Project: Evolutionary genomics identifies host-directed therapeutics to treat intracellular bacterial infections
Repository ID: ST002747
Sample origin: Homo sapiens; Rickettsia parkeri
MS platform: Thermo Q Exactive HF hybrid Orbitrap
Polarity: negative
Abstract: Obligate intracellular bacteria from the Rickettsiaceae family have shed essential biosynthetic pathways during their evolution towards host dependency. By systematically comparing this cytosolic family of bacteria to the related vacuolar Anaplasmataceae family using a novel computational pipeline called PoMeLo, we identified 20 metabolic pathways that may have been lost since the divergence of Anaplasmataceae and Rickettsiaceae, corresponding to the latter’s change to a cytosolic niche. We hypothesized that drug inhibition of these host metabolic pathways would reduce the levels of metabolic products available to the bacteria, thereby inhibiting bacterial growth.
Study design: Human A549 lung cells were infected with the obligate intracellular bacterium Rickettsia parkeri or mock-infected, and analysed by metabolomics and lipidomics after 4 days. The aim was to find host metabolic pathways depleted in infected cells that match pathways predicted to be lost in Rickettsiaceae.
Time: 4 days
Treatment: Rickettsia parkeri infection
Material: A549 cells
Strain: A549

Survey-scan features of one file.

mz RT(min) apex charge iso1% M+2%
521.2610 1.93 3.7e5 - - -
895.5579 1.93 2.9e5 - - -
301.7871 1.93 2.2e5 - - -
494.2422 1.93 1.9e5 - - -
784.9950 1.94 6.2e5 1 30 -
801.9852 1.95 1.4e6 1 21 12
781.9956 1.95 2.7e5 - - -
588.2926 1.96 4.8e5 1 35 -
574.2766 1.96 2.8e5 - - -
591.2670 1.96 2.3e5 - - -
659.5085 1.96 2.3e5 1 37 -
283.2432 1.98 9.0e5 1 22 -
409.2354 1.98 5.9e5 1 31 -
491.2395 1.98 1.8e5 - - -
556.3048 1.98 9.0e5 1 37 -
395.2201 1.98 2.7e5 - - -
412.2106 1.98 1.8e5 - - -
520.3037 1.99 2.3e5 - - -
411.2753 2.00 2.7e5 1 38 -
564.3677 2.03 4.0e5 - - -
550.3520 2.03 2.9e5 1 35 -
301.2172 2.06 2.3e5 1 29 -
489.2778 2.07 2.3e5 1 28 -
417.2237 2.07 2.3e5 - - -
354.3014 2.07 2.4e5 - - -
373.2596 2.08 8.3e5 1 22 -
363.2310 2.08 6.1e5 1 21 33
466.2939 2.08 2.6e5 - - -
566.3833 2.09 1.1e6 - - -
552.3679 2.09 9.5e5 1 29 8
530.2871 2.10 1.9e5 - - -
567.3867 2.11 3.9e5 - - -
544.3028 2.11 3.8e5 1 40 -
634.3728 2.12 3.0e5 1 34 -
301.7913 2.12 1.9e5 - - -
433.3327 2.13 2.1e5 - - -
335.2204 2.14 7.4e5 1 16 -
417.2235 2.14 3.2e5 - - -
585.4930 2.15 3.4e5 1 33 -
321.2045 2.15 3.1e5 - - -
411.2065 2.15 2.4e5 - - -
403.2077 2.15 2.0e5 - - -
461.2912 2.15 6.4e5 - - -
464.3154 2.15 4.7e5 1 30 -
447.2752 2.15 3.3e5 1 34 -
437.2465 2.16 4.0e5 1 32 33
363.2309 2.17 5.6e5 1 22 36
543.2969 2.17 5.0e5 - - -
373.2595 2.18 7.7e5 1 20 -
529.2810 2.18 2.6e5 - - -
370.2599 2.18 1.9e5 - - -
241.2171 2.20 1.5e6 1 17 -
653.5368 2.20 1.9e5 - - -
549.2428 2.20 1.8e5 - - -
635.5085 2.20 4.9e5 - - -
467.2392 2.20 3.3e5 1 37 -
453.2237 2.20 3.0e5 1 40 -
534.3205 2.20 2.9e5 - - -
375.2539 2.20 1.9e5 - - -
385.2361 2.21 1.3e6 1 31 -
371.2203 2.21 7.9e5 1 21 -
399.2208 2.21 3.7e5 - - -
388.2108 2.21 3.4e5 - - -
607.4740 2.21 3.3e5 - - -
259.2430 2.21 3.0e5 - - -
301.7885 2.21 2.8e5 - - -
477.1981 2.21 2.6e5 - - -
629.4563 2.21 2.1e5 - - -
535.2268 2.21 1.8e5 - - -
488.2839 2.22 2.8e5 - - -
636.5128 2.22 2.6e5 - - -
428.3381 2.23 4.1e5 - - -
450.2993 2.24 4.4e5 1 24 -
301.2175 2.24 2.4e5 1 32 -
532.3049 2.24 4.0e5 1 30 -
414.3226 2.25 2.2e5 - - -
413.2466 2.27 1.2e6 1 31 31
423.2755 2.27 1.5e6 1 26 4
420.2757 2.28 4.8e5 1 27 -
556.3048 2.28 2.1e5 1 32 -
523.3240 2.28 2.0e5 1 25 -
349.2419 2.31 3.0e5 1 19 -
530.3256 2.31 3.1e5 1 37 -
480.3462 2.36 2.0e5 1 29 -
494.3620 2.36 2.2e5 1 23 -
413.2910 2.37 6.3e5 1 28 -
399.2752 2.37 2.8e5 1 36 -
389.2466 2.37 2.0e5 - - -
361.2362 2.38 2.8e5 1 32 -
450.2992 2.40 5.5e5 1 28 -
425.2913 2.41 2.2e5 - - -
650.3664 2.50 5.1e5 1 33 -
565.3629 2.50 7.8e5 1 31 -
664.3820 2.50 4.2e5 1 41 -
585.3530 2.50 2.7e5 1 39 -
434.2583 2.50 2.5e5 - - -
508.3405 2.50 6.5e5 1 37 -
558.3333 2.51 2.1e5 - - -
401.2908 2.52 3.2e5 - - -
361.2361 2.52 5.1e5 1 22 -
